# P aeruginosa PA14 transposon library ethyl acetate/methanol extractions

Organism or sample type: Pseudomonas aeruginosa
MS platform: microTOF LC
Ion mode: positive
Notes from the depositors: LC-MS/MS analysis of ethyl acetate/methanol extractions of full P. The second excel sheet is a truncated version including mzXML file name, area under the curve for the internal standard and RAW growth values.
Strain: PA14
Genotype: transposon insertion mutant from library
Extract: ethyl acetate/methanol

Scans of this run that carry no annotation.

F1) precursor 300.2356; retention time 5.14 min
159.068;20
160.073;4
168.079;3
172.077;20
173.081;3
184.076;21
185.084;18
186.089;6
188.071;1
198.091;3
298.219;55
300.234;100

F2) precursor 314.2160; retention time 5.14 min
145.055;3
146.060;8
147.069;3
157.086;3
158.062;3
159.069;33
160.078;3
162.058;5
172.077;22
173.083;4
174.056;12
175.062;24
176.067;6
183.067;4
184.076;11
185.083;9
186.088;7
188.070;18
189.072;5
198.092;18
200.081;4
202.087;6
214.126;3
216.098;3
226.117;3
228.141;3
312.224;16
314.213;100

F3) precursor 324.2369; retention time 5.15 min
82.072;14
84.082;10
95.067;12
144.043;12
146.028;9
153.054;10
159.067;61
160.075;13
172.075;85
173.081;24
176.091;10
178.032;18
182.095;9
183.082;23
184.074;56
185.082;12
186.094;20
190.034;12
192.068;12
198.095;100
199.100;35
211.099;8
213.114;15
214.109;12
226.123;9
241.135;9
284.251;12
310.234;9

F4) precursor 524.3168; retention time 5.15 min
69.069;8
85.031;9
153.122;6
154.136;5
169.049;5
171.138;16
181.021;6
182.147;8
185.109;7
187.048;11
211.130;64
219.030;7
229.138;6
253.260;7
256.129;5
259.157;4
260.164;6
268.182;4
286.167;7
305.127;11
310.201;6
323.153;6
338.209;6
348.151;5
357.188;84
381.260;100
442.353;4
504.178;9

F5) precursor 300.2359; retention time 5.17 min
159.068;28
160.072;6
168.081;3
172.075;15
173.081;5
184.076;26
185.084;16
186.089;7
187.095;2
198.089;3
298.218;74
300.233;100

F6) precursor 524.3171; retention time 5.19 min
85.031;8
136.115;7
153.133;7
171.135;24
187.060;30
195.021;8
207.018;7
211.131;55
212.142;11
214.114;9
221.034;17
227.092;7
229.133;8
235.096;6
245.109;20
269.133;7
299.087;8
317.120;9
329.151;7
357.193;100
357.390;6
359.191;7
381.260;93
382.277;7
391.160;7
409.176;13
410.152;10
423.213;9

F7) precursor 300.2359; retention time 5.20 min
159.069;21
160.074;4
168.081;1
172.075;17
173.082;4
175.061;1
184.076;18
185.082;7
186.089;6
200.107;1
212.108;1
298.218;40
300.234;100

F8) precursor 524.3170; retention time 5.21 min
85.031;5
146.077;5
153.127;17
169.044;5
171.140;9
172.144;5
187.055;13
196.081;5
197.064;7
203.032;4
203.094;11
209.034;7
211.130;94
212.127;4
221.106;6
256.159;6
263.113;6
276.163;5
314.135;8
329.151;8
335.140;5
338.877;5
339.171;6
357.187;65
358.177;5
381.264;100
382.256;9
409.169;7

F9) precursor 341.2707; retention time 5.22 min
118.056;20
121.073;18
146.062;16
158.064;39
159.070;100
160.071;18
162.053;14
172.077;53
173.083;14
175.062;29
176.072;23
183.076;14
184.081;25
185.081;20
186.049;23
188.072;32
196.072;63
198.088;73
212.095;14
214.111;19
215.085;16
226.162;21
230.119;17
239.120;20
252.125;19
268.161;14
325.238;14
339.089;16

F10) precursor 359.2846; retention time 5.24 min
67.061;7
69.072;20
70.068;8
73.028;8
79.056;26
81.064;8
83.091;5
93.071;23
95.086;23
97.066;20
98.871;6
107.086;32
109.100;10
111.116;43
112.114;9
129.012;5
134.115;6
135.116;61
136.123;7
146.062;5
153.127;100
154.131;19
171.134;30
171.889;7
172.145;12
229.153;7
340.228;8
357.248;8

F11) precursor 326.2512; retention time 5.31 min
120.038;3
130.064;3
144.081;2
146.027;2
158.064;2
159.069;23
160.074;10
170.063;3
172.076;38
173.082;9
175.068;2
183.068;7
184.076;19
185.079;5
186.093;7
190.034;9
196.072;2
198.091;26
199.101;5
210.089;2
212.105;4
213.118;2
214.130;3
225.114;2
226.133;2
252.115;1
324.232;50
326.249;100

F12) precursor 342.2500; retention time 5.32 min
156.073;12
158.054;12
159.068;86
160.072;13
162.057;28
172.078;79
174.090;12
175.066;49
176.073;48
184.075;31
186.083;35
189.081;14
196.079;29
198.092;18
199.095;14
200.109;20
210.094;41
214.083;13
216.115;15
222.135;16
223.095;12
225.112;13
227.102;13
238.117;31
244.136;37
254.157;12
324.237;29
340.226;100

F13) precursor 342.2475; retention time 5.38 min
129.077;2
132.041;2
146.058;4
158.061;2
159.068;21
160.128;3
162.053;6
172.076;12
174.065;3
175.064;7
176.076;3
177.106;2
184.071;11
185.079;4
186.059;4
188.075;5
196.083;7
197.082;3
198.088;8
200.106;5
210.899;2
215.132;2
244.129;7
252.136;8
324.226;5
325.235;5
340.229;12
342.242;100

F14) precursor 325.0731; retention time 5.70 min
85.019;28
92.053;25
120.051;41
121.101;27
130.071;21
146.035;36
159.072;100
172.067;52
173.075;21
175.118;23
180.053;25
184.076;64
185.083;74
186.085;26
189.093;21
190.029;82
192.036;15
198.095;21
199.028;22
204.050;30
227.092;36
231.096;22
245.100;21
263.122;25
325.069;29

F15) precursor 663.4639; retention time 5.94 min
115.028;7
145.016;9
169.073;13
180.147;7
251.046;14
260.235;10
307.120;8
307.254;11
308.115;7
311.199;10
329.080;12
378.345;5
379.175;7
383.141;34
384.156;8
439.196;53
440.200;10
495.267;100
496.267;24
497.280;11
551.327;44
552.328;27
553.332;7
562.068;8
564.110;7
607.398;28
608.421;12

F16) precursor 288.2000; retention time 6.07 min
118.062;6
120.072;6
130.083;8
132.049;6
146.063;21
147.067;24
156.033;5
159.068;25
163.044;5
174.049;12
175.062;74
176.070;20
184.088;5
186.056;79
187.058;29
187.143;5
188.071;50
189.076;12
196.083;8
198.093;9
199.097;6
202.093;6
243.794;8
270.203;6
272.152;7
284.207;5
285.326;5
286.179;100

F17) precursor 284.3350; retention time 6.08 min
91.058;5
145.054;7
146.077;7
159.063;8
172.078;13
174.062;10
175.063;22
181.150;4
185.079;4
186.056;100
187.056;6
188.078;5
198.096;6
199.055;4
200.076;11
201.084;7
202.097;5
212.113;4
218.077;4
222.790;4
224.095;5
226.132;4
226.257;4
284.331;29

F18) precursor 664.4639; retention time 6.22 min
177.072;6
223.266;6
251.043;6
307.120;8
327.079;29
359.214;5
378.245;5
383.141;31
384.151;18
408.969;6
411.202;5
438.900;5
439.204;100
440.205;30
441.211;7
464.720;9
465.339;9
495.262;93
496.269;37
497.269;7
525.406;9
551.325;70
552.331;56
553.343;9
605.349;11
607.185;6
607.386;33
608.383;42

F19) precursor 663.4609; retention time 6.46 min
161.138;3
240.927;2
251.043;4
299.142;3
300.002;3
327.073;23
383.141;50
384.144;8
439.201;73
440.205;20
441.200;4
475.306;2
495.265;100
496.269;44
497.278;4
548.237;4
551.330;87
552.330;31
553.325;12
554.358;3
589.073;3
594.173;3
607.393;42
608.392;10
609.403;4
646.325;2
661.486;5
663.461;6

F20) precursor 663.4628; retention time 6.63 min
134.092;2
144.081;3
251.043;7
307.116;2
308.108;4
327.076;20
328.072;2
363.170;3
383.141;38
384.151;12
439.202;54
440.210;20
440.394;2
441.208;3
495.265;100
496.266;25
497.265;5
514.298;3
551.324;79
552.335;31
553.335;6
555.018;2
607.390;18
608.391;17
609.396;4
610.404;3
663.459;2

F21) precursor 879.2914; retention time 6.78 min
116.055;13
117.053;3
128.145;2
145.831;2
171.102;2
172.045;3
172.115;36
173.109;3
208.076;3
213.136;2
215.142;3
216.106;3
217.109;4
269.028;2
286.036;4
313.103;4
405.753;3
471.103;100
472.108;17
473.101;59
474.104;8
475.095;3

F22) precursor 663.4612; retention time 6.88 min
147.117;6
187.100;3
189.163;3
252.049;3
289.002;3
327.083;10
331.966;3
333.997;4
363.163;3
383.138;54
384.139;8
403.253;3
419.236;3
431.904;4
439.200;42
440.202;15
495.266;100
496.268;24
497.273;5
551.326;77
552.330;28
553.332;4
560.784;4
570.654;5
607.391;40
608.401;9
609.394;3
663.460;11

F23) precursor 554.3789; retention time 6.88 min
135.113;10
143.081;8
166.086;10
184.070;6
234.880;6
268.171;5
280.202;6
293.185;6
340.326;4
341.322;5
369.323;8
463.252;6
483.456;5
495.201;6
551.435;6
554.371;100

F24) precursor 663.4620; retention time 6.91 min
147.125;2
251.051;3
307.121;3
327.081;10
363.164;3
383.142;41
384.149;9
439.204;66
440.205;13
441.208;5
495.265;97
496.270;29
497.270;6
551.330;100
552.336;21
553.336;4
554.328;2
607.394;27
608.389;11
609.399;3

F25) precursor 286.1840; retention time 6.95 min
85.102;18
135.121;13
146.068;29
147.070;32
162.809;16
174.059;15
175.064;48
176.065;14
184.076;32
186.055;100
187.063;14
188.072;33
189.076;17
200.070;38
202.080;13
203.087;18
215.076;12
216.106;15
272.195;12

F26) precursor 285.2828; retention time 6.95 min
132.049;15
146.060;55
170.061;11
174.058;11
175.062;34
177.157;14
184.070;14
185.092;12
186.053;100
188.070;29
198.095;31
200.100;12
201.066;15

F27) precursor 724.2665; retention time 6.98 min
439.201;3
495.264;4
496.271;3
551.326;4
607.392;5
683.235;12
684.236;5
685.231;5
685.439;100
686.441;27

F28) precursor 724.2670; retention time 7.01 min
439.199;3
495.270;9
496.266;5
551.320;6
607.391;3
608.389;3
663.458;2
667.197;4
668.207;2
669.200;2
683.232;32
684.239;8
685.227;11
685.437;100
686.244;4
686.440;33
687.440;3
703.445;3

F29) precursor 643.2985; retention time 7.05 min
201.057;100
205.163;62
235.037;67
260.163;51
276.128;62
283.252;74
287.192;54
302.192;72
317.188;85
383.271;49
397.069;69
473.257;69
477.309;77
495.329;49
510.192;74
603.469;54
623.312;72
641.360;69

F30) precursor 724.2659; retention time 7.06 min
333.038;2
359.048;3
415.108;2
495.261;6
551.329;3
607.385;4
608.394;2
667.204;3
683.233;27
684.234;8
685.227;13
685.437;100
686.229;3
686.438;22

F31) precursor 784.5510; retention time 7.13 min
118.083;4
120.856;4
122.097;100
123.030;6
123.095;15
124.089;5
158.976;5
174.133;6
260.116;7
278.178;7
301.151;5
320.203;4
380.181;7
393.343;5
394.291;4
395.203;4
411.848;5
413.272;5
440.209;9
479.972;8
495.261;11
496.279;8
497.268;6
551.353;6
607.389;6
663.448;6
665.478;5
781.586;6

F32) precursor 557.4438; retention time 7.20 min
175.076;71
189.164;56
259.198;59
268.171;71
270.190;100
272.205;76
284.229;62
285.175;74
288.197;74
303.190;56
511.403;62
514.304;56
515.374;68
554.564;50
554.809;71

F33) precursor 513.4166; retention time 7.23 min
116.056;8
123.116;7
143.012;6
172.118;9
173.050;9
189.067;5
196.117;5
271.196;5
313.171;7
319.189;6
385.307;5
451.651;6
452.301;6
475.306;6
510.317;4
511.331;10
513.411;100

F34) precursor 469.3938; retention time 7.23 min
102.097;7
116.051;20
123.123;15
127.144;6
166.095;10
172.116;44
173.114;7
175.068;8
218.125;6
251.124;8
255.069;9
255.802;7
277.064;9
288.035;8
289.280;6
311.294;28
312.295;11
313.306;7
328.317;32
329.324;7
330.331;7
368.356;100
369.358;20
370.354;7
428.322;7
452.395;6
466.523;6
467.556;8

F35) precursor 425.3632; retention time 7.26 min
175.110;6
176.157;3
182.094;4
228.188;4
245.169;4
300.167;4
306.930;5
355.214;4
358.140;3
367.219;6
369.384;4
387.349;5
407.285;12
408.311;5
422.375;4
423.321;10
425.359;100

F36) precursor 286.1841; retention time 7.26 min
119.069;12
134.056;11
146.064;31
147.065;9
158.069;18
159.065;18
162.061;9
166.974;9
168.080;10
172.066;5
174.049;8
175.063;62
176.069;10
185.083;7
186.058;49
188.072;48
200.082;12
201.081;8
202.088;23
215.094;10
228.102;11
234.226;7
284.320;9
286.182;100

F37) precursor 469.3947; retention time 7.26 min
85.072;5
102.090;10
116.058;13
123.115;8
151.080;6
172.113;48
173.116;7
184.173;5
249.148;8
268.307;6
286.034;9
311.283;33
312.291;12
314.085;7
328.317;11
329.328;6
368.349;54
369.355;17
370.353;7
382.297;5
393.343;5
395.166;4
405.149;7
467.341;15
469.389;100

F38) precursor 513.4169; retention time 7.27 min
87.029;8
95.086;8
189.146;7
200.091;7
258.168;9
288.056;7
357.236;8
368.356;8
423.271;6
510.523;6
511.395;8
513.413;100

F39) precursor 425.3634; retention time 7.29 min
191.943;5
352.253;6
353.665;8
354.673;9
369.249;6
369.359;5
387.335;5
391.257;6
407.297;9
408.286;5
423.321;100

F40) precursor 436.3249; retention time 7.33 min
157.078;6
222.192;7
233.253;8
352.232;5
363.214;7
380.146;7
380.264;16
421.295;8
436.324;100

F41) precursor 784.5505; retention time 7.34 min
107.077;4
118.084;3
122.098;100
123.095;19
124.090;15
200.931;4
241.175;3
254.154;3
329.001;5
329.198;3
383.141;4
384.146;3
439.154;4
440.198;5
449.366;3
495.258;15
496.276;5
497.276;3
551.328;6
552.343;7
607.397;3
608.404;5
609.390;3
663.456;3
702.986;4
729.683;5

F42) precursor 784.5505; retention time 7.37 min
118.091;4
119.083;4
121.952;3
122.098;100
123.098;25
124.091;8
125.076;4
164.023;4
172.113;4
363.190;3
382.299;4
383.147;4
439.206;8
495.260;5
496.268;10
509.345;3
551.335;13
552.351;4
599.486;4
607.400;9
608.390;4
663.465;5
664.473;4

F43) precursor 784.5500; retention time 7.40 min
122.098;100
123.092;9
124.085;22
172.120;5
189.163;4
259.095;3
277.148;4
282.147;3
288.197;3
321.139;3
383.120;3
439.201;11
495.260;17
514.288;3
551.324;8
552.345;3
607.390;13
608.401;4
663.459;2
666.475;4
781.444;3

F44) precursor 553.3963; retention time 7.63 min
263.199;8
312.174;3
313.182;100
314.183;14
315.179;9
550.633;15
551.628;7
553.391;9

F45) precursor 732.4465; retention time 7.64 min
156.081;3
174.063;2
191.142;5
198.100;2
216.131;2
258.149;11
288.198;5
338.113;5
370.125;4
403.204;2
426.195;3
452.214;3
454.212;2
459.260;5
470.205;8
471.212;3
508.264;5
526.270;42
527.272;10
528.268;4
574.266;3
602.296;4
620.305;4
658.382;3
676.370;8
677.384;3
678.393;2
732.439;100

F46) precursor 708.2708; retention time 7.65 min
265.101;5
279.123;5
299.024;5
301.028;5
313.172;3
315.044;5
317.044;5
334.062;3
343.053;3
383.081;5
385.069;3
401.077;4
417.121;5
433.119;9
434.141;3
533.218;4
595.131;3
611.180;4
651.203;12
652.205;5
653.201;3
667.236;100
668.244;36
668.735;4
669.238;35
670.245;15
671.220;4
685.243;5

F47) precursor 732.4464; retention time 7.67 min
172.070;4
184.074;4
191.145;6
233.077;4
233.213;4
241.143;6
258.153;23
259.147;4
260.168;4
291.083;4
321.117;6
369.346;4
370.109;9
388.116;5
426.186;8
457.168;4
459.272;4
470.206;12
496.437;4
508.272;5
510.265;6
526.271;71
527.276;25
528.266;5
644.997;5
676.377;14
691.422;4
732.440;100

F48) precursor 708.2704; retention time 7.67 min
147.112;6
239.081;4
299.024;8
316.066;4
317.037;7
333.057;6
335.033;11
383.092;7
413.183;4
417.120;6
434.109;6
435.120;5
596.149;4
651.204;15
652.215;9
653.208;7
654.221;6
655.196;4
667.235;100
668.240;42
669.233;58
670.239;11
671.233;6
672.215;5
685.250;11
686.237;4
687.255;7
708.261;5

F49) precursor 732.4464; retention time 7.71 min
116.057;8
201.094;7
204.107;8
218.117;9
240.138;9
250.016;7
258.148;11
259.159;20
260.165;7
288.186;7
320.092;7
338.117;8
426.173;15
447.370;8
452.206;8
470.223;17
508.256;9
509.261;9
526.273;61
527.287;21
528.274;7
602.284;8
603.349;7
620.316;11
676.372;17
677.377;10
690.019;10
732.443;100

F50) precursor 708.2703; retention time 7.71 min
241.206;3
261.164;6
286.179;4
299.031;10
300.026;4
301.021;4
315.049;6
317.045;7
318.045;5
333.054;9
344.039;4
383.084;10
417.126;5
433.126;13
435.129;4
463.044;4
465.049;4
479.075;4
595.157;5
651.204;24
652.217;5
667.244;100
668.250;20
669.239;31
670.237;11
671.230;5
685.259;7
687.268;4

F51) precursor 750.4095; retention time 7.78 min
122.100;4
155.048;4
249.089;4
251.092;4
256.191;4
260.167;3
286.168;9
288.192;4
320.171;3
321.039;4
359.217;4
387.176;4
402.245;4
409.088;3
447.141;4
481.527;3
517.362;4
617.511;5
635.357;4
685.205;4
693.343;4
694.333;5
695.335;4
696.336;6
709.372;100
710.387;42
711.371;35
712.387;14
